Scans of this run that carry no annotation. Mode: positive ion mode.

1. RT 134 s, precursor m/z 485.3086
102.091 : 39; 117.091 : 15; 184.173 : 100; 385.275 : 17; 483.354 : 19

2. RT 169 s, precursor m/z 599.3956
102.091 : 4; 184.172 : 12; 216.125 : 9; 217.130 : 2; 298.208 : 11; 299.207 : 2;
302.202 : 2; 385.276 : 6; 386.277 : 2; 499.309 : 4; 599.396 : 100

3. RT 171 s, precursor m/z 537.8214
178.946 : 10; 332.143 : 5; 334.165 : 100; 335.168 : 22; 336.177 : 17; 412.178 : 8;
414.200 : 7; 458.185 : 13; 459.797 : 6; 460.195 : 12; 462.213 : 5

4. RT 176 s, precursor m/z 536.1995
178.948 : 10; 332.148 : 14; 333.151 : 9; 334.164 : 100; 335.164 : 22; 336.177 : 14;
354.183 : 6; 380.853 : 6; 414.196 : 5; 457.818 : 7; 458.180 : 9; 459.796 : 6;
460.190 : 10

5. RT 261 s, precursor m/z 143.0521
97.967 : 4; 102.931 : 5; 105.981 : 6; 114.915 : 7; 114.988 : 8; 116.910 : 58;
118.926 : 5; 119.935 : 3; 123.993 : 4; 132.926 : 13; 134.921 : 100; 135.928 : 6

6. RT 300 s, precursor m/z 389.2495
150.949 : 5; 152.951 : 8; 197.949 : 5; 228.967 : 9; 229.967 : 5; 230.908 : 6;
230.967 : 11; 232.910 : 4; 307.921 : 4; 308.926 : 5; 309.918 : 6; 310.931 : 4;
389.254 : 100

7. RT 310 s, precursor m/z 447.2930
141.164 : 6; 149.025 : 67; 445.280 : 5; 447.298 : 100

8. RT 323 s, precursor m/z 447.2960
141.167 : 4; 149.025 : 72; 150.027 : 6; 167.034 : 9; 445.286 : 9; 447.298 : 100

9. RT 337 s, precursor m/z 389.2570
150.956 : 6; 228.970 : 10; 230.969 : 8; 309.916 : 11; 310.917 : 6; 387.239 : 7;
389.256 : 100

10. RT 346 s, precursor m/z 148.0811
103.055 : 100; 104.058 : 8; 105.071 : 7; 116.910 : 7; 131.051 : 70; 132.055 : 18;
134.921 : 4; 148.078 : 5

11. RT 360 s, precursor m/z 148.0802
103.055 : 100; 104.059 : 15; 105.071 : 7; 131.051 : 64; 132.054 : 9; 134.920 : 4

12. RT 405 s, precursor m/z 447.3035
141.165 : 6; 149.025 : 65; 150.027 : 9; 167.040 : 4; 447.299 : 100

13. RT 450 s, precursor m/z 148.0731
103.055 : 100; 104.058 : 11; 105.071 : 6; 131.050 : 66; 132.054 : 11; 134.921 : 5

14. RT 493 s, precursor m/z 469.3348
329.175 : 5; 469.335 : 100

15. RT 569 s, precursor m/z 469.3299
329.174 : 10; 469.335 : 100

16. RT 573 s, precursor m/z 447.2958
141.164 : 4; 149.025 : 53; 167.036 : 11; 445.281 : 8; 447.298 : 100

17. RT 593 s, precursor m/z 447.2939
149.025 : 68; 167.037 : 5; 445.294 : 5; 447.298 : 100

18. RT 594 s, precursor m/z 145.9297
103.055 : 100; 105.071 : 6; 123.991 : 4; 131.050 : 54; 134.922 : 15

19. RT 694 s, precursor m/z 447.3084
141.164 : 9; 149.025 : 100; 150.029 : 9; 254.950 : 9; 445.281 : 11

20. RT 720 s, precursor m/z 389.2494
149.025 : 5; 387.239 : 11; 389.254 : 100

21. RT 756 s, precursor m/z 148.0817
103.055 : 100; 104.059 : 10; 105.072 : 3; 131.051 : 53; 132.054 : 13

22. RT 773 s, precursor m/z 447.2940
149.025 : 46; 167.036 : 5; 445.285 : 4; 447.297 : 100

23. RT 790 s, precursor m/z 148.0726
102.048 : 4; 103.054 : 100; 104.058 : 11; 105.069 : 8; 131.050 : 70; 132.054 : 5

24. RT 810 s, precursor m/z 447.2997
149.025 : 32; 393.096 : 4; 445.281 : 6; 447.298 : 100

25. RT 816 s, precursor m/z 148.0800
103.054 : 100; 104.057 : 17; 105.071 : 6; 131.051 : 61; 132.054 : 8; 136.920 : 5;
148.078 : 4

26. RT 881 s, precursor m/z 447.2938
141.165 : 4; 149.025 : 40; 150.028 : 4; 167.034 : 5; 337.024 : 6; 393.090 : 9;
445.279 : 5; 447.298 : 100

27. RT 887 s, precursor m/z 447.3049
141.164 : 19; 149.024 : 100; 150.030 : 22; 254.946 : 25; 337.032 : 20; 393.088 : 59;
445.283 : 39

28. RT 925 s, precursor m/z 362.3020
102.092 : 91; 123.118 : 56; 124.121 : 5; 128.107 : 8; 234.183 : 8; 283.267 : 63;
284.191 : 7; 284.270 : 10; 300.291 : 7; 302.198 : 52; 303.203 : 17; 340.324 : 100;
341.329 : 29; 362.300 : 22

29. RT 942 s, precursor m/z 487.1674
313.277 : 8; 487.168 : 100

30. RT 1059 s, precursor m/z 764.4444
237.225 : 31; 311.262 : 22; 329.274 : 37; 438.261 : 22; 439.257 : 15; 473.314 : 11;
519.286 : 100; 519.788 : 65; 520.287 : 51; 520.784 : 23; 545.247 : 13; 547.245 : 65;
548.248 : 20; 549.244 : 20

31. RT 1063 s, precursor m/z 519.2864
121.101 : 13; 184.076 : 15; 219.212 : 28; 237.225 : 100; 238.228 : 16; 255.237 : 14;
309.162 : 12; 311.263 : 58; 312.264 : 14; 329.277 : 15; 383.188 : 18; 385.189 : 42;
386.198 : 39; 387.192 : 30

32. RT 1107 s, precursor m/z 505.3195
195.003 : 100; 503.324 : 53

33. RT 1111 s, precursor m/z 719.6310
718.569 : 5; 719.500 : 18; 719.637 : 100

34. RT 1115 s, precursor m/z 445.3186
149.024 : 6; 445.317 : 100

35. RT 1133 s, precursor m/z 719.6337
184.079 : 8; 719.638 : 100

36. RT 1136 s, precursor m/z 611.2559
551.230 : 2; 609.245 : 11; 611.253 : 100

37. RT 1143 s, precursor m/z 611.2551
609.252 : 7; 611.256 : 100

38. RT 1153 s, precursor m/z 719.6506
184.074 : 100; 350.272 : 84

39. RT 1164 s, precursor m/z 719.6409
184.074 : 5; 719.636 : 100

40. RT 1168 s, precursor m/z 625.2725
166.095 : 3; 607.263 : 20; 608.274 : 5; 625.270 : 100

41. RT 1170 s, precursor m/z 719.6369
184.075 : 5; 350.267 : 4; 719.635 : 100

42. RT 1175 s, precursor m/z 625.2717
607.261 : 28; 608.253 : 11; 625.272 : 100

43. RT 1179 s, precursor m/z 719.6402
184.075 : 4; 719.637 : 100

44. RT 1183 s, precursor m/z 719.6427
350.271 : 4; 719.637 : 100

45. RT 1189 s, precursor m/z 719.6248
184.075 : 100

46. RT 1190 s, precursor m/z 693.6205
693.441 : 6; 693.486 : 5; 693.621 : 100

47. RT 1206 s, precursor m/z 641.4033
144.077 : 5; 641.409 : 100

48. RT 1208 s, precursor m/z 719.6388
184.075 : 6; 719.637 : 100

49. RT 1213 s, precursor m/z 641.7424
623.259 : 15; 624.261 : 7; 641.739 : 100

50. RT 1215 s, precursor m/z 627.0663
177.110 : 6; 625.285 : 7; 627.065 : 100

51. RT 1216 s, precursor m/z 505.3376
195.008 : 9; 503.325 : 5; 505.340 : 100

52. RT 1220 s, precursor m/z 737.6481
737.511 : 23; 737.648 : 100

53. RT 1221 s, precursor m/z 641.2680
133.086 : 19; 597.273 : 19; 623.254 : 16; 639.463 : 14; 641.269 : 100

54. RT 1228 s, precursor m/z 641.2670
157.128 : 10; 579.263 : 10; 597.289 : 12; 623.258 : 18; 641.267 : 100

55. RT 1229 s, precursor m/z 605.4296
313.276 : 10; 603.414 : 24; 605.428 : 100

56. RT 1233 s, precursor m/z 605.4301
311.260 : 6; 313.278 : 10; 349.239 : 5; 585.467 : 6; 603.414 : 40; 605.429 : 100

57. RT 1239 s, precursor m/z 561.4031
561.403 : 100

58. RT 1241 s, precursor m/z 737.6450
380.318 : 5; 737.646 : 100

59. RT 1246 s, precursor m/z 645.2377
177.116 : 4; 569.220 : 5; 595.198 : 12; 645.237 : 100

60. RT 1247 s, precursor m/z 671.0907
669.418 : 6; 671.094 : 100

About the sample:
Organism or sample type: Desmonostoc sp.
Acquired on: impact
Strain: Cc2 (strain 142)
Fraction: BB4
Study: Fractionation of strain 142 and 5
